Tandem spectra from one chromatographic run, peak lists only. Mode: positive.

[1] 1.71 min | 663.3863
  [656.3969,8]
  [647.1339,15]
  [646.6312,9]
  [645.1035,13]
  [640.4001,6]
  [639.4291,5]
  [627.9594,8]
  [620.8345,8]
  [618.5240,6]
  [618.1364,5]
  [617.8684,8]
  [608.6842,7]
  [608.3674,33]
  [608.0870,5]
  [607.5718,12]
  [607.2783,93]
  [605.2719,5]
  [602.2403,6]
  [600.0217,6]
  [593.0474,8]
  [591.2061,5]
  [589.9528,5]
  [574.7457,9]
  [558.0845,7]
  [552.2882,32]
  [551.2615,100]
  [550.8979,6]
  [543.6479,6]
  [543.2452,7]
  [496.2220,20]
  [495.2303,33]
  [479.5219,11]
  [337.1779,8]
  [336.1779,7]
  [335.1075,20]
  [334.0554,14]

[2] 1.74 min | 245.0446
  [227.1742,27]
  [227.0024,100]
  [225.8951,17]
  [221.9272,5]
  [217.1799,13]
  [215.0457,47]
  [208.9916,19]
  [208.0217,11]
  [202.9897,7]
  [201.9541,4]
  [189.1873,78]
  [186.2000,36]
  [184.8654,13]
  [183.0832,6]
  [175.1778,17]
  [170.9147,46]
  [165.0523,15]
  [159.0383,51]
  [157.1153,8]
  [137.1469,65]
  [133.0844,28]
  [121.0909,3]
  [120.8338,9]
  [120.1207,17]

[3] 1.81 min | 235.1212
  [217.7712,16]
  [217.0714,45]
  [215.0218,21]
  [207.1294,68]
  [205.1421,2]
  [203.0871,88]
  [200.9906,12]
  [193.0429,40]
  [191.0661,61]
  [189.0569,72]
  [185.0284,50]
  [178.9574,5]
  [177.9904,19]
  [177.0939,57]
  [175.9944,33]
  [175.1689,88]
  [174.0179,5]
  [166.9905,17]
  [165.0198,5]
  [164.1780,18]
  [163.1130,35]
  [162.0530,28]
  [161.0970,37]
  [159.1317,100]
  [157.0807,55]
  [151.1776,29]
  [147.0963,46]
  [141.8980,13]
  [138.9616,28]
  [133.0939,26]
  [129.1153,11]
  [122.8967,27]
  [119.1123,29]
  [117.0800,21]
  [111.0205,6]
  [109.1474,8]

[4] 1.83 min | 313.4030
  [297.0974,38]
  [296.2051,20]
  [295.1459,100]
  [291.6790,51]
  [283.1115,35]
  [280.2092,24]
  [274.3339,18]
  [272.0840,25]
  [270.8967,27]
  [269.0883,19]
  [267.2136,20]
  [258.2717,36]
  [257.1785,67]
  [253.1224,97]
  [251.3039,27]
  [250.9281,19]
  [250.0223,19]
  [241.1159,21]
  [239.0805,51]
  [229.0485,40]
  [226.1734,41]
  [221.0220,30]
  [219.9907,46]
  [217.8025,17]
  [215.0220,19]
  [211.0768,38]
  [209.2269,62]
  [208.0220,36]
  [172.0705,19]
  [171.0504,19]
  [166.1783,41]
  [162.9901,22]
  [149.0533,25]
  [138.0529,41]
  [123.9593,20]
  [123.0531,19]

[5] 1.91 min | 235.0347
  [220.9600,6]
  [217.8962,7]
  [217.0796,41]
  [215.1814,8]
  [214.9566,7]
  [207.0818,59]
  [206.0819,5]
  [205.1911,45]
  [203.0362,25]
  [193.0534,12]
  [191.8645,3]
  [191.1998,61]
  [189.1096,72]
  [184.9933,88]
  [179.1216,9]
  [177.0543,37]
  [176.1042,24]
  [175.0950,57]
  [174.1250,15]
  [172.9905,30]
  [163.0520,4]
  [159.1264,100]
  [157.1770,26]
  [151.0218,12]
  [147.0942,33]
  [145.0834,4]
  [139.1353,13]
  [138.9670,33]
  [135.1126,14]
  [133.1133,8]
  [131.0961,7]
  [123.0847,6]
  [121.0544,10]
  [119.0728,30]
  [110.9887,4]
  [109.0846,5]

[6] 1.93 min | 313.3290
  [309.8348,44]
  [298.8371,47]
  [297.7407,29]
  [296.9767,59]
  [296.2766,36]
  [295.2073,75]
  [294.0621,69]
  [282.0107,100]
  [278.9301,50]
  [267.8964,25]
  [267.1808,40]
  [266.8657,34]
  [259.1848,83]
  [258.9593,30]
  [257.0942,26]
  [253.0855,88]
  [245.7830,62]
  [237.0843,27]
  [235.9178,38]
  [228.1896,46]
  [227.0531,35]
  [209.1156,75]
  [204.8364,86]
  [197.9595,55]
  [186.9003,36]
  [180.9280,41]
  [173.1700,57]
  [172.0845,41]
  [167.1155,32]
  [149.1143,56]
  [137.1469,46]
  [135.1194,77]
  [128.9919,26]
  [123.0838,77]
  [117.0154,51]
  [110.8983,80]

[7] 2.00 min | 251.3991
  [233.9595,3]
  [233.0636,100]
  [232.0756,16]
  [226.8033,6]
  [224.0823,3]
  [222.0532,8]
  [220.9770,9]
  [220.0532,3]
  [219.0453,22]
  [216.0217,5]
  [215.0115,7]
  [209.9907,18]
  [209.1788,21]
  [209.0214,48]
  [207.9594,5]
  [205.9577,3]
  [205.0654,15]
  [203.0530,12]
  [201.2084,2]
  [192.0834,3]
  [191.0992,16]
  [190.0688,16]
  [180.9581,3]
  [179.0843,6]
  [178.0531,4]
  [175.8649,3]
  [175.0937,5]
  [173.0643,22]
  [172.0833,5]
  [158.0218,6]
  [149.1465,6]
  [147.0844,6]
  [141.1097,24]
  [137.0490,12]
  [131.1448,3]
  [111.0413,9]

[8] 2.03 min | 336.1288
  [330.0378,17]
  [323.8349,16]
  [319.0258,100]
  [318.0220,21]
  [317.1187,21]
  [316.0372,51]
  [309.3045,20]
  [295.1210,15]
  [294.7747,30]
  [291.0175,39]
  [285.2686,17]
  [278.9914,32]
  [277.9893,16]
  [276.0297,25]
  [273.1156,28]
  [265.9533,17]
  [263.9890,19]
  [262.9592,20]
  [262.0530,23]
  [251.9588,25]
  [251.7450,19]
  [238.1775,41]
  [235.8037,19]
  [235.0533,15]
  [223.9938,22]
  [222.1390,17]
  [216.0531,19]
  [212.0300,18]
  [194.9907,16]
  [193.9531,20]
  [190.9904,27]
  [189.9348,20]
  [185.0531,25]
  [183.8971,16]
  [169.8990,25]
  [119.0219,22]

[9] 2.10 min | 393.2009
  [393.2048,11]
  [391.2622,23]
  [376.9863,19]
  [376.2786,22]
  [376.1006,15]
  [374.9354,14]
  [374.0848,18]
  [373.1052,15]
  [370.6974,10]
  [370.1416,12]
  [359.0843,11]
  [358.3887,11]
  [353.0876,17]
  [352.1247,11]
  [348.0219,10]
  [335.1384,19]
  [333.9870,31]
  [311.3024,12]
  [292.0309,18]
  [279.0584,10]
  [269.0958,43]
  [268.0772,100]
  [267.0738,23]
  [266.1090,10]
  [251.1071,34]
  [249.1158,24]
  [230.1386,26]
  [227.1219,12]
  [215.1416,12]
  [211.1718,10]
  [199.0756,21]
  [195.0755,15]
  [167.0308,10]
  [149.9259,12]
  [148.9798,31]
  [131.1313,14]

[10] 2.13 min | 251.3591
  [235.9589,9]
  [233.2275,16]
  [232.9626,100]
  [232.1141,9]
  [230.0841,5]
  [228.8654,8]
  [223.1184,28]
  [221.1155,31]
  [218.9217,7]
  [215.1389,7]
  [214.0216,8]
  [209.1751,11]
  [209.1013,54]
  [208.0952,10]
  [207.1425,6]
  [205.0551,8]
  [196.1458,6]
  [195.1106,72]
  [191.0469,10]
  [189.1779,14]
  [183.1468,8]
  [181.9576,8]
  [180.9492,31]
  [177.0935,26]
  [175.9909,15]
  [175.0798,35]
  [174.0242,19]
  [173.0528,10]
  [161.1432,14]
  [149.0217,7]
  [141.0476,11]
  [139.1553,26]
  [138.9782,49]
  [130.9973,13]
  [128.0220,14]
  [119.0419,11]

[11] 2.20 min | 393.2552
  [388.7103,17]
  [376.2406,27]
  [374.2403,22]
  [373.2686,15]
  [372.8615,13]
  [371.9537,17]
  [370.8353,19]
  [370.3078,16]
  [364.3092,11]
  [362.1156,13]
  [361.1862,10]
  [352.1198,17]
  [351.8768,10]
  [335.3026,33]
  [335.0211,34]
  [323.2374,12]
  [314.1785,14]
  [310.1179,10]
  [309.2741,13]
  [301.9615,11]
  [301.0540,11]
  [293.0781,12]
  [279.1693,12]
  [270.1732,11]
  [269.1085,34]
  [268.1387,100]
  [267.0919,17]
  [251.0678,31]
  [239.1662,23]
  [235.1045,19]
  [213.0790,29]
  [199.1142,24]
  [179.1156,16]
  [172.1466,12]
  [149.0623,12]
  [131.0219,11]

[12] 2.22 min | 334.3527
  [329.0949,59]
  [324.9593,26]
  [316.0472,52]
  [315.1967,91]
  [313.9298,28]
  [312.2424,28]
  [310.0227,45]
  [297.0582,33]
  [291.1289,61]
  [290.9042,61]
  [290.0221,36]
  [289.0530,38]
  [287.0758,27]
  [285.9984,48]
  [283.0531,59]
  [279.9567,28]
  [277.9904,47]
  [276.1157,35]
  [274.9095,31]
  [272.9917,31]
  [263.9591,65]
  [257.9281,27]
  [257.1227,65]
  [256.0364,37]
  [238.9904,39]
  [238.1533,33]
  [230.9904,39]
  [228.8968,40]
  [226.9014,56]
  [223.8900,100]
  [223.0844,28]
  [213.0217,34]
  [211.9803,46]
  [210.0257,42]
  [202.0529,36]
  [182.8655,33]

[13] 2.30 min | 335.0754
  [331.0268,82]
  [317.0673,59]
  [315.3912,51]
  [314.9371,58]
  [314.1181,29]
  [312.8656,35]
  [306.0193,64]
  [305.1359,32]
  [289.9488,90]
  [280.9281,46]
  [280.0287,36]
  [278.9632,41]
  [278.0575,64]
  [261.8969,37]
  [257.8969,33]
  [255.9617,41]
  [252.8968,83]
  [250.1470,47]
  [241.9292,61]
  [238.0945,54]
  [237.9326,100]
  [236.0481,30]
  [231.9281,47]
  [222.9905,39]
  [221.9283,29]
  [215.0843,48]
  [192.9591,32]
  [192.0169,51]
  [188.0101,28]
  [173.9596,28]
  [155.8822,42]
  [152.0170,30]
  [151.0076,43]
  [130.9728,36]
  [128.9276,33]
  [105.0220,29]

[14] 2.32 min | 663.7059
  [653.9875,15]
  [652.8969,5]
  [646.8570,7]
  [646.1201,8]
  [644.2584,8]
  [643.7950,6]
  [636.8358,5]
  [636.2530,6]
  [622.9281,8]
  [616.7720,5]
  [610.0530,5]
  [608.7723,8]
  [608.2886,40]
  [607.3280,100]
  [605.0479,5]
  [604.2549,5]
  [603.9635,6]
  [600.0834,5]
  [574.7727,11]
  [565.9284,5]
  [554.2726,6]
  [553.3021,11]
  [552.2532,21]
  [551.2401,76]
  [543.5262,5]
  [527.9594,5]
  [498.0115,8]
  [497.2642,9]
  [496.2700,21]
  [495.2363,42]
  [494.7793,5]
  [448.9596,5]
  [413.2104,5]
  [408.3069,5]
  [382.0793,6]
  [225.9258,8]

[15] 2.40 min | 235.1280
  [217.1075,55]
  [216.0344,20]
  [207.0822,29]
  [203.0535,83]
  [202.0834,8]
  [199.2406,14]
  [193.0322,31]
  [191.1177,59]
  [190.1773,9]
  [189.1588,8]
  [188.9987,67]
  [187.9903,16]
  [187.1815,17]
  [185.1692,60]
  [179.0350,15]
  [176.1194,57]
  [175.0874,49]
  [174.0512,8]
  [167.1424,5]
  [165.0843,6]
  [163.0826,6]
  [162.1303,27]
  [160.1827,10]
  [160.0311,11]
  [159.0820,100]
  [157.0728,36]
  [154.9593,28]
  [147.0531,8]
  [139.1000,50]
  [133.1762,6]
  [127.0676,13]
  [123.0338,18]
  [122.1134,5]
  [119.0757,30]
  [105.0532,26]
  [100.0414,10]

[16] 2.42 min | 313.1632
  [295.0705,76]
  [294.2708,24]
  [293.2527,19]
  [284.9593,20]
  [283.9293,52]
  [281.9282,17]
  [277.0169,45]
  [275.1166,10]
  [272.0531,10]
  [269.8926,37]
  [266.9882,27]
  [254.0845,12]
  [253.1784,34]
  [252.0851,10]
  [249.2404,17]
  [241.0346,41]
  [238.9366,14]
  [228.9601,9]
  [227.1462,100]
  [221.1469,12]
  [219.2411,29]
  [216.0534,12]
  [214.2181,9]
  [213.1469,14]
  [211.0530,30]
  [207.0528,32]
  [199.0526,11]
  [191.0224,14]
  [187.0625,27]
  [182.9588,16]
  [177.1148,36]
  [151.0833,12]
  [145.0521,11]
  [135.1465,10]
  [122.9912,31]
  [108.8651,10]

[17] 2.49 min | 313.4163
  [310.9901,19]
  [309.1146,26]
  [299.9601,20]
  [297.1826,24]
  [296.0845,100]
  [295.8373,40]
  [295.3383,31]
  [295.1787,29]
  [294.9282,19]
  [294.1457,43]
  [287.9594,18]
  [277.1402,52]
  [268.0795,34]
  [267.1446,32]
  [266.9337,17]
  [263.9597,17]
  [263.0218,30]
  [258.2094,15]
  [257.1863,52]
  [253.0211,18]
  [235.9278,23]
  [233.9906,32]
  [228.0531,19]
  [227.1468,62]
  [225.0800,70]
  [214.2094,19]
  [213.0220,37]
  [197.0410,39]
  [179.0839,22]
  [172.1571,43]
  [149.0500,17]
  [137.1092,49]
  [134.0758,53]
  [125.1261,24]
  [123.0311,19]
  [109.1168,63]

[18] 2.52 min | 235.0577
  [218.8391,8]
  [218.0217,9]
  [217.1290,16]
  [216.9660,18]
  [216.0324,22]
  [215.1159,42]
  [211.8335,10]
  [207.0216,12]
  [205.0902,7]
  [203.0769,44]
  [202.0009,10]
  [201.0843,11]
  [193.1500,19]
  [192.1466,18]
  [191.1465,100]
  [189.1251,80]
  [177.0979,44]
  [176.1156,7]
  [175.8966,12]
  [175.1208,76]
  [173.1157,33]
  [165.0497,18]
  [163.0119,11]
  [161.1573,10]
  [159.1170,52]
  [157.0956,32]
  [151.0860,15]
  [148.0847,13]
  [144.0835,14]
  [142.1775,10]
  [139.1063,47]
  [137.0225,10]
  [134.9905,8]
  [133.0784,17]
  [119.1086,16]
  [105.0537,10]

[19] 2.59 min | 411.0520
  [409.4949,22]
  [395.2598,91]
  [394.8341,41]
  [393.4039,52]
  [393.1353,100]
  [391.1569,39]
  [390.6566,31]
  [389.8391,58]
  [389.1346,33]
  [388.7444,56]
  [384.7162,47]
  [382.7584,37]
  [375.1588,29]
  [370.1642,48]
  [365.6783,37]
  [365.0042,51]
  [355.9922,40]
  [352.8030,41]
  [346.9604,60]
  [341.2943,80]
  [336.8969,30]
  [336.0793,22]
  [334.0513,43]
  [328.1169,31]
  [325.1801,30]
  [324.0533,28]
  [317.2958,30]
  [317.1187,38]
  [316.0219,34]
  [285.2091,25]
  [275.1642,30]
  [269.1217,55]
  [262.8665,23]
  [209.0219,28]
  [189.9583,36]
  [177.0842,48]

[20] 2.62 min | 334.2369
  [329.2385,48]
  [316.8958,36]
  [316.3381,23]
  [315.2235,58]
  [315.0090,46]
  [314.2827,29]
  [314.1302,100]
  [308.0533,23]
  [297.1465,21]
  [294.3343,17]
  [292.1137,38]
  [289.0297,21]
  [288.0530,26]
  [285.1752,37]
  [279.7408,20]
  [278.1424,31]
  [277.9617,47]
  [275.9008,17]
  [274.9868,35]
  [271.2406,39]
  [264.8720,43]
  [261.0843,38]
  [259.1422,35]
  [253.9887,22]
  [249.9597,20]
  [240.1429,19]
  [235.9330,28]
  [230.8070,30]
  [228.9596,18]
  [227.0526,20]
  [223.8968,21]
  [211.9892,30]
  [209.9654,24]
  [183.9931,19]
  [174.9906,24]
  [130.9718,48]

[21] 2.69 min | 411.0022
  [401.3460,22]
  [394.0079,19]
  [393.2008,50]
  [392.3056,77]
  [391.4660,24]
  [391.1932,100]
  [390.6516,28]
  [387.8369,23]
  [387.1602,43]
  [381.9841,22]
  [377.2404,34]
  [374.9905,19]
  [374.0557,47]
  [369.1729,19]
  [367.9057,44]
  [360.1783,21]
  [353.1519,50]
  [350.9567,30]
  [349.2407,60]
  [346.9907,33]
  [334.0624,30]
  [327.2415,25]
  [319.3966,24]
  [283.1689,30]
  [269.0933,48]
  [267.0945,34]
  [265.1180,18]
  [258.9280,42]
  [245.1471,20]
  [242.2093,18]
  [204.9906,50]
  [191.1058,42]
  [190.0218,18]
  [163.1883,18]
  [129.0214,18]
  [124.9906,18]

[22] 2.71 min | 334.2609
  [332.6780,29]
  [331.1179,27]
  [329.9594,60]
  [317.0118,59]
  [316.1296,92]
  [314.9455,45]
  [314.3579,51]
  [314.1412,100]
  [305.1003,43]
  [300.2407,27]
  [292.8672,40]
  [292.0155,28]
  [287.0075,28]
  [284.7439,34]
  [283.0529,41]
  [278.0241,33]
  [274.1160,58]
  [272.9049,35]
  [252.9752,41]
  [238.9640,33]
  [238.1476,28]
  [226.1468,53]
  [223.9906,31]
  [222.0533,38]
  [219.9599,50]
  [214.9980,36]
  [212.0300,30]
  [209.9483,30]
  [203.0843,29]
  [197.8809,39]
  [192.9908,27]
  [175.0113,32]
  [173.8473,34]
  [165.0961,29]
  [148.9745,35]
  [135.0588,50]

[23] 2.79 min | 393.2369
  [391.1487,18]
  [377.3666,18]
  [376.3936,17]
  [376.2222,45]
  [375.2009,39]
  [372.1779,16]
  [356.8968,18]
  [336.1218,23]
  [335.1146,100]
  [334.2557,21]
  [333.2167,14]
  [333.0049,17]
  [323.2033,28]
  [321.1781,13]
  [298.0844,17]
  [295.0740,18]
  [291.1908,15]
  [279.0075,27]
  [269.1748,50]
  [268.1566,88]
  [267.1064,20]
  [263.1002,17]
  [260.1151,17]
  [258.1783,16]
  [227.0711,13]
  [216.1990,22]
  [213.1104,17]
  [211.1190,17]
  [185.1470,13]
  [181.1408,16]
  [173.1258,23]
  [171.1156,15]
  [166.9178,16]
  [148.9568,24]
  [145.1152,16]
  [114.1489,14]

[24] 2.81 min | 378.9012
  [370.7719,42]
  [364.2439,27]
  [361.2236,43]
  [356.8215,45]
  [356.2039,28]
  [349.0872,71]
  [345.9109,30]
  [334.0488,100]
  [333.1185,49]
  [332.1798,62]
  [321.9594,41]
  [318.9256,33]
  [309.2957,34]
  [295.1496,56]
  [294.8655,34]
  [293.1340,83]
  [282.1808,45]
  [254.0148,31]
  [253.2455,40]
  [252.2184,91]
  [251.1315,46]
  [237.1698,45]
  [235.0219,37]
  [232.8968,27]
  [217.0871,48]
  [211.1395,51]
  [209.1529,30]
  [201.0695,27]
  [199.0308,31]
  [183.0920,34]
  [171.2077,41]
  [171.0074,49]
  [159.0277,58]
  [157.0189,29]
  [145.1089,33]
  [141.1380,38]

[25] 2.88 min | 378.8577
  [371.1242,22]
  [363.4387,38]
  [361.0941,78]
  [360.0463,24]
  [359.1043,26]
  [356.3360,20]
  [355.8400,23]
  [354.8034,33]
  [345.9908,20]
  [343.8978,18]
  [334.1365,62]
  [332.8708,27]
  [332.0711,49]
  [331.0667,27]
  [316.0844,27]
  [309.2224,58]
  [296.2112,29]
  [295.1803,60]
  [294.1166,29]
  [293.2344,35]
  [288.8973,23]
  [278.2252,39]
  [268.0705,32]
  [253.1166,100]
  [252.1248,53]
  [251.1068,31]
  [211.1672,33]
  [199.1977,25]
  [197.1144,53]
  [195.0228,37]
  [185.1023,47]
  [171.0241,81]
  [160.0808,22]
  [159.0916,47]
  [157.1698,50]
  [127.8964,25]

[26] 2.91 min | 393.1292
  [389.8971,16]
  [377.8663,17]
  [377.2055,45]
  [376.2345,30]
  [375.7796,16]
  [375.1658,20]
  [374.1388,25]
  [371.7347,13]
  [371.3577,21]
  [369.9694,12]
  [361.0233,12]
  [352.0805,14]
  [351.0084,20]
  [349.1584,14]
  [347.0046,18]
  [335.0295,33]
  [317.2717,13]
  [309.2128,21]
  [301.8971,27]
  [281.3256,16]
  [269.1123,67]
  [268.1136,100]
  [267.1075,42]
  [266.1223,13]
  [261.1277,18]
  [260.7068,12]
  [253.1083,15]
  [251.0104,24]
  [239.1156,13]
  [216.1777,16]
  [203.1159,14]
  [199.1132,26]
  [196.8346,12]
  [173.0694,16]
  [168.0062,21]
  [149.0168,46]

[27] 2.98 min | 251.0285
  [236.0428,23]
  [233.9276,7]
  [233.1828,33]
  [232.9653,56]
  [232.0498,27]
  [231.0863,78]
  [227.7973,3]
  [226.9906,8]
  [222.9028,21]
  [221.0843,16]
  [219.0528,100]
  [215.0229,9]
  [214.8397,9]
  [209.0869,58]
  [207.0354,4]
  [205.8205,24]
  [205.2147,13]
  [205.0919,19]
  [203.0836,4]
  [195.1469,11]
  [191.1236,23]
  [190.1468,14]
  [189.1043,33]
  [187.2082,5]
  [180.9998,23]
  [175.0874,3]
  [174.0889,36]
  [173.9375,38]
  [166.9281,51]
  [165.2082,6]
  [157.0726,13]
  [151.0808,4]
  [149.1612,64]
  [148.0218,13]
  [141.0427,69]
  [139.1401,8]

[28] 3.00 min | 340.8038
  [334.9291,37]
  [323.1483,92]
  [322.0830,76]
  [321.0223,67]
  [318.9083,31]
  [317.0242,67]
  [311.0219,33]
  [304.2722,31]
  [299.7720,28]
  [296.9293,27]
  [296.0989,47]
  [294.9025,34]
  [283.1465,53]
  [280.9521,75]
  [272.2405,32]
  [266.9331,28]
  [265.7671,28]
  [265.2118,100]
  [264.2094,33]
  [255.1523,38]
  [255.0094,44]
  [251.1469,27]
  [247.1293,28]
  [241.1173,47]
  [239.9149,42]
  [221.9594,64]
  [210.0531,34]
  [205.1411,44]
  [201.0526,41]
  [189.0844,39]
  [187.0840,49]
  [159.0229,33]
  [152.0922,34]
  [146.9942,27]
  [136.9904,29]
  [123.1470,29]

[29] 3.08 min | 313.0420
  [301.9284,4]
  [296.0771,3]
  [295.0209,7]
  [293.0538,18]
  [291.9594,4]
  [285.0083,5]
  [283.2714,6]
  [276.9719,5]
  [276.2720,3]
  [267.1345,9]
  [265.9901,5]
  [258.2095,3]
  [257.1711,5]
  [256.9998,6]
  [255.1504,3]
  [252.0143,8]
  [251.0869,14]
  [243.0530,5]
  [241.8655,5]
  [228.1093,8]
  [206.0454,17]
  [192.0845,4]
  [188.9697,4]
  [187.9805,57]
  [178.0800,11]
  [177.0176,100]
  [175.0928,7]
  [166.8081,4]
  [151.0872,6]
  [147.0111,10]
  [145.0866,54]
  [135.1468,6]
  [117.0475,6]
  [115.1151,4]
  [114.1146,4]
  [107.0219,6]

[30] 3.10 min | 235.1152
  [233.0835,5]
  [218.0841,22]
  [217.0860,28]
  [215.9548,9]
  [215.8216,30]
  [213.9906,15]
  [207.1797,53]
  [204.9275,4]
  [203.0726,29]
  [199.1783,20]
  [197.2221,11]
  [191.0219,53]
  [189.0759,82]
  [187.1465,16]
  [185.0312,28]
  [177.0421,72]
  [175.9987,25]
  [175.1610,58]
  [172.9281,19]
  [171.1103,4]
  [161.1244,18]
  [160.0512,6]
  [159.0893,100]
  [158.0841,7]
  [157.1983,51]
  [146.9601,39]
  [138.9719,37]
  [135.0839,4]
  [131.1087,18]
  [117.0751,19]
  [109.1018,10]
  [107.1113,9]

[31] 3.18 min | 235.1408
  [224.8336,10]
  [218.0482,2]
  [217.0466,55]
  [216.0901,4]
  [215.9338,8]
  [213.9272,3]
  [207.1116,47]
  [203.1584,21]
  [202.0531,20]
  [193.0750,22]
  [191.1175,54]
  [189.2292,9]
  [189.0699,39]
  [185.1268,14]
  [184.8825,7]
  [178.9581,5]
  [177.0630,48]
  [176.1543,31]
  [175.0901,76]
  [173.0532,8]
  [171.0214,11]
  [165.0221,5]
  [163.0215,6]
  [160.9980,15]
  [159.1023,100]
  [157.0188,36]
  [150.9904,9]
  [149.1154,20]
  [147.0645,22]
  [139.0704,12]
  [130.9904,8]
  [121.0504,4]
  [117.0212,5]
  [113.0687,11]
  [111.1435,7]
  [108.8650,9]

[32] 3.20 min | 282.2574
  [266.1696,16]
  [265.1855,100]
  [264.2119,24]
  [263.2190,39]
  [262.9000,8]
  [262.1323,33]
  [260.9626,19]
  [254.1157,8]
  [252.8404,9]
  [251.0866,12]
  [248.2962,8]
  [247.9928,8]
  [247.1776,67]
  [246.1779,10]
  [245.1878,18]
  [241.7838,10]
  [241.2268,8]
  [240.0622,10]
  [238.9986,12]
  [236.0521,8]
  [223.1781,9]
  [221.2588,11]
  [212.1456,10]
  [199.1160,14]
  [191.1133,11]
  [184.1443,13]
  [181.0529,8]
  [180.0387,19]
  [177.1597,12]
  [169.2094,10]
  [165.1355,26]
  [163.0421,14]
  [153.9766,10]
  [127.0218,15]
  [122.9652,8]
  [114.9280,11]

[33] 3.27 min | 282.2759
  [266.2448,16]
  [265.2211,100]
  [264.0550,5]
  [263.1387,32]
  [259.7406,5]
  [255.2720,6]
  [251.1891,6]
  [247.2079,57]
  [246.2091,10]
  [245.1804,6]
  [244.7582,3]
  [227.1797,8]
  [226.1964,7]
  [220.9908,5]
  [215.9907,14]
  [211.1596,8]
  [210.9020,6]
  [204.8344,4]
  [191.0534,11]
  [184.1206,5]
  [183.0847,5]
  [171.0836,4]
  [169.0781,11]
  [165.1833,13]
  [163.0623,14]
  [152.9595,5]
  [151.1467,3]
  [149.0383,14]
  [142.1779,3]
  [139.9906,13]
  [138.9629,3]
  [135.0550,13]
  [134.0839,6]
  [114.0844,6]
  [110.0499,3]
  [107.0844,6]

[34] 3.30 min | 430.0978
  [413.0719,34]
  [412.7708,39]
  [412.2018,37]
  [411.0669,50]
  [410.0905,38]
  [407.9866,20]
  [407.1511,20]
  [406.8716,24]
  [406.1490,29]
  [405.7755,22]
  [405.4758,22]
  [404.8301,45]
  [403.8396,31]
  [402.9335,34]
  [399.0846,18]
  [397.1940,20]
  [393.0291,45]
  [384.0808,33]
  [383.4304,18]
  [376.9589,32]
  [371.8968,23]
  [370.0799,19]
  [368.9908,20]
  [360.1247,36]
  [338.1786,28]
  [337.0720,53]
  [334.1735,100]
  [310.1429,64]
  [308.1500,20]
  [286.1471,36]
  [280.0687,22]
  [274.0540,23]
  [258.1157,23]
  [238.0987,21]
  [154.0815,19]
  [147.0537,27]

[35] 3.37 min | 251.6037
  [249.7719,6]
  [235.9904,19]
  [234.1466,12]
  [233.0289,100]
  [232.0768,12]
  [226.9198,10]
  [221.9900,8]
  [219.0361,68]
  [215.0540,42]
  [209.1413,86]
  [207.0430,5]
  [206.0515,5]
  [205.1150,67]
  [200.0532,5]
  [197.8975,11]
  [195.0581,6]
  [191.0850,29]
  [181.1660,13]
  [177.0165,44]
  [175.8953,5]
  [175.0537,23]
  [173.0782,21]
  [170.9905,22]
  [168.0219,7]
  [167.1838,12]
  [167.0323,14]
  [163.0529,23]
  [157.1400,24]
  [149.1479,9]
  [147.0871,12]
  [141.0153,22]
  [139.0263,29]
  [137.0528,7]
  [133.1306,18]
  [117.0530,8]
  [111.1469,24]

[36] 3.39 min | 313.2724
  [308.2569,40]
  [297.0558,81]
  [295.1186,100]
  [286.2556,34]
  [284.9473,20]
  [283.9833,26]
  [277.1284,53]
  [276.1157,25]
  [270.9991,35]
  [268.9908,67]
  [267.0841,26]
  [265.9677,20]
  [256.0603,40]
  [253.1623,30]
  [252.1468,53]
  [251.1421,55]
  [248.9979,18]
  [241.0785,36]
  [239.0717,68]
  [235.1158,20]
  [231.0841,20]
  [229.0260,41]
  [225.0907,53]
  [220.9907,31]
  [217.9284,18]
  [206.1159,20]
  [196.0089,35]
  [188.9905,28]
  [187.9746,46]
  [184.1154,22]
  [177.0218,39]
  [175.2094,23]
  [171.2091,43]
  [161.2092,28]
  [153.0530,32]
  [148.0530,20]

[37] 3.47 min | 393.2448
  [390.7827,24]
  [378.2312,26]
  [377.2256,27]
  [376.3621,45]
  [376.1093,61]
  [375.7288,24]
  [375.2656,73]
  [374.0294,60]
  [370.0234,33]
  [356.9176,24]
  [355.0573,37]
  [354.1486,41]
  [351.4320,34]
  [335.0969,84]
  [332.1156,23]
  [322.1709,24]
  [321.1251,26]
  [309.1482,63]
  [306.0845,32]
  [302.9906,26]
  [293.8689,24]
  [291.1431,29]
  [278.9120,28]
  [269.2062,27]
  [268.1552,100]
  [267.1238,79]
  [250.0907,24]
  [249.3016,26]
  [235.0217,30]
  [231.0841,28]
  [225.0697,29]
  [222.9907,29]
  [196.8657,23]
  [196.0530,31]
  [167.1468,23]
  [148.9563,41]

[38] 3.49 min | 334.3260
  [326.0231,24]
  [319.0783,53]
  [317.9073,24]
  [317.0782,100]
  [316.0988,62]
  [315.1439,92]
  [309.8961,78]
  [306.0843,37]
  [304.1783,25]
  [300.0530,18]
  [296.1785,17]
  [291.0532,16]
  [287.9904,19]
  [284.7719,38]
  [283.0018,20]
  [275.0532,18]
  [273.3072,28]
  [273.0303,25]
  [271.0220,18]
  [268.9332,26]
  [250.1403,27]
  [245.7482,28]
  [245.2091,19]
  [239.9279,18]
  [237.9393,37]
  [236.0300,32]
  [231.8966,20]
  [221.8655,22]
  [207.1152,25]
  [195.0534,41]
  [192.9596,26]
  [189.0844,18]
  [187.8967,23]
  [178.0030,54]
  [171.8345,32]
  [157.0531,23]

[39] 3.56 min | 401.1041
  [399.4168,29]
  [395.1534,18]
  [394.9052,22]
  [392.4026,42]
  [384.9707,75]
  [383.1957,60]
  [382.9753,100]
  [381.1761,63]
  [368.0994,23]
  [363.2404,24]
  [360.6782,22]
  [357.1914,65]
  [356.0627,24]
  [341.2171,19]
  [341.0609,43]
  [340.7720,28]
  [338.1977,29]
  [335.1157,21]
  [324.1154,21]
  [313.0402,26]
  [310.9918,46]
  [310.2122,22]
  [309.0215,28]
  [295.0671,33]
  [250.9612,18]
  [225.1469,37]
  [215.1017,22]
  [201.1157,30]
  [194.9471,44]
  [190.9905,65]
  [189.0452,44]
  [178.9275,22]
  [145.0887,42]
  [133.0695,71]
  [115.0844,19]
  [111.0538,21]

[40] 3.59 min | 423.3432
  [408.1959,81]
  [407.4299,47]
  [407.0523,91]
  [406.3088,42]
  [405.9939,100]
  [405.1677,83]
  [404.0004,77]
  [403.3572,47]
  [399.4288,43]
  [394.1468,79]
  [390.0727,40]
  [387.0995,62]
  [382.8400,38]
  [380.2075,48]
  [378.3016,60]
  [376.9626,57]
  [373.0231,38]
  [365.4241,35]
  [361.8869,62]
  [347.3030,80]
  [336.2388,65]
  [335.1100,75]
  [333.8967,35]
  [325.9277,43]
  [322.0844,38]
  [311.7726,50]
  [310.0853,90]
  [303.0843,51]
  [300.8343,40]
  [298.2721,35]
  [274.9906,38]
  [272.0220,40]
  [254.0683,47]
  [244.9281,38]
  [236.0218,40]
  [197.0843,79]

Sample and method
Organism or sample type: Fungi
MS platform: amaZon X
Preparation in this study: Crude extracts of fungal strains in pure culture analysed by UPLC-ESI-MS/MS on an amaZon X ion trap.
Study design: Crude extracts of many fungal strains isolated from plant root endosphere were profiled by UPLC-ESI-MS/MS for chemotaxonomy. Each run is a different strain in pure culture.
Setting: root endosphere isolate
Material: crude extract of pure fungal culture
Method: UPLC-ESI-MS/MS, amaZon X
Study: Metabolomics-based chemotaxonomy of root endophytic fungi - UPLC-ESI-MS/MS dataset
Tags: Endophytes, Fungi
